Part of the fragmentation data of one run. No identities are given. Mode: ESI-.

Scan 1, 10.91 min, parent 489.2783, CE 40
(148.9558; 10)
(267.0822; 5)
(283.1108; 100)
(284.9359; 5)
(300.9997; 15)

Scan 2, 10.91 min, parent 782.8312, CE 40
(111.8898; 24)
(146.0978; 21)
(300.9675; 61)
(301.0092; 100)
(435.2409; 28)
(472.4969; 31)
(644.0547; 23)
(710.6049; 37)

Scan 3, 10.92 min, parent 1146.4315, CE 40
(84.9509; 11)
(208.1522; 13)
(252.2517; 14)
(300.9828; 100)
(710.1003; 37)

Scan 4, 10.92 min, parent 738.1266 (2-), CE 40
(152.9950; 26)
(279.2330; 100)

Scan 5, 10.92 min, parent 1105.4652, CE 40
(191.8013; 12)
(300.9976; 100)
(709.9545; 22)
(710.0931; 28)
(833.5256; 15)

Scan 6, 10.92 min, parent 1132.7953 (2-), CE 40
(248.9609; 23)
(274.2230; 19)
(292.9544; 21)
(300.9701; 100)
(301.0132; 90)
(474.3728; 24)
(639.9847; 21)
(655.0254; 20)
(711.0204; 59)
(984.7627; 24)

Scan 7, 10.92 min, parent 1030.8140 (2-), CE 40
(244.4364; 12)
(300.9842; 100)
(560.4984; 10)
(710.7435; 35)

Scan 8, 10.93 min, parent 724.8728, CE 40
(105.8753; 14)
(112.9845; 72)
(177.9353; 16)
(248.9645; 42)
(300.9616; 33)
(301.0023; 100)
(316.9530; 36)
(384.9392; 24)
(654.7745; 14)
(709.8140; 30)

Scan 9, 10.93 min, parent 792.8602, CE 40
(112.9849; 23)
(300.9814; 100)
(309.0071; 12)
(710.5872; 35)

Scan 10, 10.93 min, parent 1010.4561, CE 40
(79.0520; 10)
(279.2365; 26)
(300.9903; 100)
(388.9182; 10)
(429.7213; 9)
(711.1774; 28)
(738.5178; 20)
(884.3992; 10)

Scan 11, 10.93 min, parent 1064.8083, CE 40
(79.0703; 16)
(300.9609; 37)
(301.0096; 100)
(400.3324; 22)
(413.0858; 19)
(594.6123; 18)
(711.0509; 21)
(711.2184; 25)

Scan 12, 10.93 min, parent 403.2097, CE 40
(81.0334; 27)
(122.0364; 15)
(300.9883; 13)
(359.3701; 16)
(361.3481; 100)

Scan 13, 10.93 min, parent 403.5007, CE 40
(81.0334; 28)
(122.0362; 12)
(300.9735; 10)
(359.3675; 17)
(361.3479; 100)

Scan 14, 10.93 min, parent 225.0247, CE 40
(74.9897; 10)
(76.9868; 4)
(89.0232; 23)
(151.0065; 4)
(157.0110; 10)
(204.9896; 11)
(208.9753; 26)
(208.9928; 5)
(217.9837; 5)
(225.0268; 100)

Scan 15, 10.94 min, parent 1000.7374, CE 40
(78.9578; 13)
(279.2330; 100)
(300.9790; 9)
(1000.7374; 68)

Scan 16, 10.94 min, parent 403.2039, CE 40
(81.0334; 30)
(122.0360; 15)
(300.9714; 13)
(301.0151; 10)
(359.3725; 12)
(361.3481; 100)

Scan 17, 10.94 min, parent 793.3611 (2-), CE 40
(112.9844; 100)
(180.9737; 18)
(225.0073; 29)
(229.8191; 15)
(248.9604; 42)
(300.9730; 59)
(301.0155; 31)
(316.9474; 30)
(384.9347; 44)
(452.9262; 17)

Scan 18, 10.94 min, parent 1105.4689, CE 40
(103.9901; 15)
(300.9708; 100)
(301.0142; 78)
(304.7317; 16)
(712.8767; 58)
(716.6548; 16)

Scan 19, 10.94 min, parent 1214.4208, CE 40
(301.0001; 100)
(321.1192; 13)
(365.7579; 15)
(568.5231; 18)
(646.7018; 15)
(652.0264; 16)
(709.9350; 26)

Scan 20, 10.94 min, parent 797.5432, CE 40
(79.9084; 24)
(81.0597; 24)
(159.9563; 25)
(292.1825; 26)
(300.9457; 43)
(301.0015; 100)
(313.0137; 26)
(381.4023; 24)
(531.8323; 25)
(709.8953; 33)

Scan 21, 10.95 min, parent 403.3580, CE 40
(81.0335; 2)
(122.0378; 1)
(214.0793; 2)
(214.1051; 3)
(300.9985; 1)
(359.3728; 1)
(361.3479; 6)
(403.3583; 100)

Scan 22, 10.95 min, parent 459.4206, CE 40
(51.0462; 4)
(51.0491; 1)
(81.0334; 2)
(122.0375; 1)
(300.9874; 3)
(417.4096; 4)
(459.4207; 100)

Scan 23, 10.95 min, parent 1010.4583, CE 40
(84.0508; 5)
(117.0915; 7)
(212.1868; 6)
(214.1087; 100)
(216.9220; 6)
(279.2359; 16)
(301.0044; 18)
(644.5365; 7)
(738.5139; 12)

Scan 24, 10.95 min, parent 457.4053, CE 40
(65.0697; 2)
(218.1655; 2)
(300.9652; 4)
(301.0070; 13)
(429.3443; 3)
(457.4044; 100)

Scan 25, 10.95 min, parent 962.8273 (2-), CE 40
(151.6063; 8)
(182.5606; 8)
(241.2162; 12)
(279.2329; 37)
(300.9855; 100)
(303.4645; 10)
(552.8941; 9)
(713.1141; 33)

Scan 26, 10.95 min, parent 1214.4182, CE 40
(112.9839; 61)
(279.2311; 72)
(300.9681; 91)
(301.0073; 100)
(355.1775; 55)
(492.7023; 59)
(525.6429; 47)
(526.8081; 53)
(738.5125; 52)
(1076.6571; 46)

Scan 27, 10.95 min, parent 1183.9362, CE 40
(197.9774; 20)
(279.2354; 33)
(281.2534; 28)
(300.9745; 100)
(301.0164; 45)
(403.3629; 37)
(471.1141; 23)
(710.2710; 37)
(753.7888; 20)
(892.1629; 18)

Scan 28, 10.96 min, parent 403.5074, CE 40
(81.0334; 27)
(122.0362; 17)
(359.3695; 14)
(361.3476; 100)

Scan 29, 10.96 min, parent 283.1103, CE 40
(85.0021; 1)
(97.8574; 1)
(194.9888; 1)
(214.9928; 1)
(216.9914; 1)
(242.9868; 1)
(262.9943; 1)
(267.0789; 11)
(268.0912; 3)
(283.1107; 100)

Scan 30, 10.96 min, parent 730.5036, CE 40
(78.9584; 46)
(152.9962; 45)
(255.2363; 86)
(271.2309; 55)
(300.9671; 65)
(301.0101; 100)
(326.7024; 26)
(593.7326; 28)
(710.4348; 43)

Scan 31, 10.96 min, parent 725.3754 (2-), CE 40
(112.9844; 100)
(180.9715; 10)
(212.8359; 8)
(248.9606; 29)
(300.9618; 16)
(301.0030; 47)
(316.9479; 39)
(384.9364; 17)
(452.9266; 9)
(710.1260; 23)

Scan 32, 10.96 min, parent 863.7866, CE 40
(75.0426; 41)
(300.9691; 100)
(301.0222; 79)
(358.3940; 43)
(440.6588; 51)
(531.6800; 55)
(599.0768; 46)
(707.7642; 55)

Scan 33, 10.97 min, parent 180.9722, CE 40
(112.9845; 100)

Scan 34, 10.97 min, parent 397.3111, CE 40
(81.0344; 1)
(90.9332; 2)
(122.0362; 3)
(135.0442; 5)
(146.9238; 1)
(149.0616; 1)
(192.9280; 2)
(300.9770; 2)
(395.3040; 1)
(397.3110; 100)

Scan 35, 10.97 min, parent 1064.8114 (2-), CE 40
(190.3393; 10)
(300.9872; 100)
(713.0343; 28)
(925.4703; 10)
(1094.5186; 12)
(1609.5425; 11)

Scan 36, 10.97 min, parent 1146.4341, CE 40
(300.9366; 44)
(300.9925; 100)
(301.0536; 20)
(443.1496; 19)
(713.0195; 29)
(818.0497; 22)
(1137.3044; 21)

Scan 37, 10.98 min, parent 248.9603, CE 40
(112.9845; 100)

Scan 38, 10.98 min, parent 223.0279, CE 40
(74.9896; 9)
(93.0003; 2)
(112.9860; 1)
(149.0087; 8)
(182.9890; 1)
(202.9957; 1)
(206.9964; 4)
(223.0281; 100)

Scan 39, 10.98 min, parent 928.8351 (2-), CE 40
(130.0995; 23)
(137.0209; 21)
(181.1080; 20)
(300.9715; 100)
(301.0148; 52)
(326.6069; 19)
(710.3043; 50)
(985.8674; 22)
(1266.5797; 21)

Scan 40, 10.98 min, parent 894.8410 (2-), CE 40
(186.4635; 12)
(270.3706; 13)
(275.9384; 15)
(300.9760; 100)
(301.0181; 31)
(352.0069; 16)
(610.9969; 13)
(710.5875; 24)
(710.7104; 19)
(763.1611; 14)

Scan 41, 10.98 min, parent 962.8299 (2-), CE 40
(214.4639; 100)
(255.2340; 19)
(279.2327; 35)
(280.2347; 10)
(300.9762; 27)
(666.4163; 10)
(678.3730; 9)
(1339.1204; 9)
(1693.9554; 9)
(1694.4772; 9)

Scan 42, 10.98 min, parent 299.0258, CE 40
(79.9568; 16)
(149.0099; 11)
(150.9896; 20)
(214.2155; 63)
(214.2419; 31)
(238.9972; 11)
(266.9673; 18)
(278.9914; 18)
(282.9945; 57)
(299.0249; 100)

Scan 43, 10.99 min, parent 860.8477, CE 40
(77.9952; 46)
(112.9859; 63)
(151.8130; 39)
(300.9720; 100)
(301.0119; 86)
(359.7031; 41)
(449.7882; 40)

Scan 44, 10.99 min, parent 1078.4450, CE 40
(112.9848; 30)
(222.8632; 23)
(279.2351; 56)
(300.9768; 100)
(654.1460; 25)
(738.5141; 41)
(806.5051; 35)

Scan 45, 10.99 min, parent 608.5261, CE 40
(82.9814; 10)
(166.1097; 10)
(300.9956; 100)
(480.4672; 13)

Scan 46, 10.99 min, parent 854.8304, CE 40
(143.9834; 21)
(231.8070; 24)
(300.9904; 100)
(355.1036; 24)
(381.6878; 22)
(500.7195; 24)

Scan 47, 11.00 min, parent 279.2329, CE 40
(83.1056; 1)
(211.0004; 1)
(213.7528; 3)
(238.9956; 2)
(259.0019; 1)
(279.2328; 100)

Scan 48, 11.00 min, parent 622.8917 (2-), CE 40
(125.1041; 18)
(141.8431; 17)
(213.2577; 21)
(223.0137; 17)
(255.2327; 34)
(267.1976; 25)
(293.1760; 21)
(300.9981; 100)
(366.3260; 22)
(1229.1245; 26)

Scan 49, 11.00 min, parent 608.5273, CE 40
(54.3318; 18)
(62.4925; 21)
(62.4956; 38)
(73.1450; 21)
(84.7493; 21)
(97.7550; 17)
(170.3076; 20)
(252.0892; 19)
(300.9772; 100)
(562.5285; 28)

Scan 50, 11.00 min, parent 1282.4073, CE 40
(158.9467; 18)
(215.1873; 21)
(300.9665; 74)
(301.0109; 100)
(459.1197; 19)
(710.3773; 49)
(775.8574; 21)
(961.5446; 23)

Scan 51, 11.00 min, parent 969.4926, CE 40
(133.9475; 29)
(136.0158; 27)
(195.1945; 31)
(221.1620; 30)
(300.9693; 100)
(301.0287; 71)
(559.9500; 34)
(687.8743; 35)
(944.7791; 32)

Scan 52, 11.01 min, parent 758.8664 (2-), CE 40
(115.7692; 6)
(151.3433; 7)
(183.1823; 7)
(214.2303; 100)
(233.1048; 7)
(255.2340; 9)
(300.9890; 29)
(712.5327; 16)
(922.6888; 8)
(1430.5387; 7)

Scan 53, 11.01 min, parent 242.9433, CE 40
(118.9652; 13)
(146.9602; 65)
(174.9553; 100)

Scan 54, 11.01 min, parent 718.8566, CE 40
(215.0844; 15)
(215.1091; 100)
(300.9742; 24)
(391.3260; 13)
(401.9730; 10)

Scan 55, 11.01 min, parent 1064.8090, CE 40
(109.0977; 8)
(134.8279; 8)
(170.0789; 8)
(215.1342; 100)
(283.9177; 9)
(301.0078; 19)
(752.3651; 12)

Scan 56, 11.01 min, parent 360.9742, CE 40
(89.0233; 100)
(112.9853; 14)
(138.9513; 7)
(157.0110; 94)
(198.9616; 6)
(225.0010; 9)
(292.9886; 7)
(293.1814; 11)
(300.9766; 30)
(357.8767; 7)

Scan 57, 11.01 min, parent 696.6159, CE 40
(78.9585; 44)
(124.0876; 14)
(152.9969; 36)
(217.9249; 100)
(279.2371; 38)
(280.2393; 33)
(300.9812; 18)
(415.2305; 18)
(416.2340; 19)
(507.3321; 15)

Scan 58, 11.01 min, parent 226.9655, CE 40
(86.9930; 8)
(102.9885; 13)
(114.9877; 19)
(130.9826; 86)
(140.9956; 7)
(142.9922; 8)
(158.9777; 100)
(162.9992; 8)
(178.9927; 7)
(206.9894; 6)

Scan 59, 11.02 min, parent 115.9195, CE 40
(58.8743; 8)
(62.5185; 18)
(62.5218; 14)
(97.1257; 9)
(99.9252; 18)
(115.9197; 100)

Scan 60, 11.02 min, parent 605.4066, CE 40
(105.0345; 8)
(133.0303; 19)
(134.0375; 8)
(160.0180; 20)
(161.0258; 9)
(175.0396; 41)
(301.0005; 33)
(513.3663; 7)
(531.3779; 17)
(605.4059; 100)

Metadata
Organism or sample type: Triticum aestivum
Acquired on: Thermo Q Exactive HF-X Orbitrap
Sample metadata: material: grain; method: negative polarity, C18; strain: Zhengmai 7698; extract: 80% methanol; cultivar: ZM7698; chromatography: Reversed phase; Thermo Hypersil GOLD C18 (100 x 2.1mm, 1.9um)
Title: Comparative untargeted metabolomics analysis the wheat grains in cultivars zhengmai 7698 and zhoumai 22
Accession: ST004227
